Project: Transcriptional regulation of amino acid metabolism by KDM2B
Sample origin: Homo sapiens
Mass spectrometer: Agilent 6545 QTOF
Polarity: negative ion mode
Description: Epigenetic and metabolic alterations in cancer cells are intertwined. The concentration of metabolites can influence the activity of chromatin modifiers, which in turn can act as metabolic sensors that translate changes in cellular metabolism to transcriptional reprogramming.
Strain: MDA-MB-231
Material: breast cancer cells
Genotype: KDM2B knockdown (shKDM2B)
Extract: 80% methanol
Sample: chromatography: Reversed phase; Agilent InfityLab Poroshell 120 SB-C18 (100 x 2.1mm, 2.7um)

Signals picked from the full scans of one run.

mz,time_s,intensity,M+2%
117.0179,1651,9.9e4,-
117.0179,1661,1.0e5,-
102.9473,1664,6.6e4,-
162.9850,1667,5.1e4,-
116.9270,1668,9.0e4,-
103.0386,1669,6.3e4,-
162.9851,1676,6.0e4,-
116.9270,1696,9.3e4,-
163.0048,1701,4.9e4,-
165.0201,1708,7.6e4,-
116.9270,1715,9.4e4,-
117.0179,1720,9.7e4,-
162.9852,1721,5.9e4,-
103.0386,1722,6.1e4,-
116.9270,1724,8.8e4,-
117.0179,1729,1.0e5,-
116.9270,1731,9.0e4,-
164.9263,1733,6.2e4,-
117.0179,1735,1.0e5,-
117.0179,1750,9.4e4,-
162.9853,1756,6.1e4,-
116.9270,1756,9.6e4,-
165.0202,1764,7.5e4,-
117.0179,1768,9.7e4,-
117.0179,1774,9.7e4,-
116.9270,1777,9.1e4,-
163.0048,1785,4.5e4,-
117.0179,1785,9.8e4,-
116.9270,1787,9.2e4,-
